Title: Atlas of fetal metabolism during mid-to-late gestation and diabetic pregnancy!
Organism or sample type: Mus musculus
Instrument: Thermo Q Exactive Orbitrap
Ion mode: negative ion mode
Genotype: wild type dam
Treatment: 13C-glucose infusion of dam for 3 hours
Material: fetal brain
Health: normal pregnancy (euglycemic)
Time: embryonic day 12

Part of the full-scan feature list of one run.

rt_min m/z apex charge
7.16 253.0121 5.8e4 -
7.16 128.0006 5.7e4 -
7.16 242.0787 5.7e4 -
7.16 205.0337 5.3e4 -
7.16 93.9710 5.1e4 -
7.16 184.8923 3.2e4 -
7.16 224.0814 2.8e4 -
7.16 95.0036 2.5e4 -
7.21 250.0193 1.9e5 -
7.21 248.9799 1.5e5 -
7.21 95.9785 1.4e5 -
7.21 249.0661 1.3e5 -
7.21 226.0471 7.9e4 -
7.21 299.0999 7.5e4 -
7.21 343.0799 7.0e4 -
7.21 106.9790 6.9e4 -
7.21 128.0058 6.8e4 -
7.21 88.0165 5.5e4 -
7.21 88.0468 5.3e4 -
7.21 330.0751 4.8e4 -
7.21 305.0726 4.5e4 -
7.21 387.0694 4.4e4 -
7.21 248.9677 3.7e4 -
7.21 404.1111 3.6e4 -
7.21 88.0282 2.4e4 -
7.26 262.0556 2.2e5 1
7.26 387.1631 1.8e5 -
7.26 755.1319 1.6e5 -
7.26 304.0693 1.2e5 -
7.26 270.0278 1.1e5 -
7.26 124.0447 1.1e5 -
7.26 880.1467 1.0e5 -
7.26 88.0302 1.0e5 -
7.26 182.9546 9.9e4 -
7.26 179.9957 9.2e4 -
7.26 207.9882 9.2e4 -
7.26 88.0479 9.2e4 -
7.26 265.0656 9.0e4 -
7.26 380.0897 8.3e4 -
7.26 272.0433 5.9e4 -
7.26 202.0341 4.9e4 -
7.26 175.0595 4.8e4 -
7.26 405.0799 4.7e4 -
7.26 88.0358 4.6e4 -
7.26 254.0141 4.4e4 -
7.26 304.0329 4.3e4 -
7.26 78.9571 3.7e4 -
7.26 224.0549 2.6e4 -
7.26 206.0081 2.3e4 -
7.32 255.0756 1.3e5 -
7.32 386.1447 1.2e5 -
7.32 310.0895 9.4e4 -
7.32 145.0538 8.4e4 -
7.32 277.0575 7.6e4 -
7.32 402.1625 5.7e4 -
7.32 912.1266 5.7e4 -
7.32 309.1078 5.1e4 -
7.32 253.0552 4.6e4 -
7.32 507.1475 3.3e4 -
7.32 182.9958 3.3e4 -
7.32 190.0129 3.1e4 -
7.32 89.0358 2.2e4 -
7.37 511.1582 1.8e5 1
7.37 636.1724 1.5e5 -
7.37 471.0680 1.3e5 -
7.37 793.1676 1.1e5 -
7.37 88.0400 1.0e5 -
7.37 152.0424 1.0e5 -
7.37 261.1304 9.6e4 -
7.37 228.0797 8.0e4 -
7.37 145.1064 8.0e4 -
7.37 195.0192 7.9e4 -
7.37 241.0105 7.9e4 -
7.37 131.0573 7.8e4 -
7.37 173.0438 7.6e4 -
7.37 130.0444 7.4e4 -
7.37 761.1867 7.1e4 -
7.37 886.2011 6.9e4 -
7.37 88.0173 6.0e4 -
7.37 202.0707 5.7e4 -
7.37 130.0212 4.5e4 -
7.37 349.0642 4.4e4 -
7.37 150.0772 3.6e4 -
7.37 351.0713 3.5e4 -
7.37 543.0601 3.1e4 -
7.37 286.0225 2.1e4 -
7.42 667.1156 1.8e5 1
7.42 73.5677 1.2e5 -
7.42 298.0271 1.1e5 -
7.42 146.0572 8.9e4 -
7.42 371.0815 8.4e4 -
7.42 167.0420 7.9e4 -
7.42 125.0163 7.8e4 -
7.42 110.0067 6.0e4 -
7.42 125.0338 5.0e4 -
7.42 329.1225 4.8e4 -
7.42 191.0546 3.9e4 -
7.42 73.5666 3.4e4 -
7.42 918.1816 2.7e4 -
7.42 152.0337 2.4e4 -
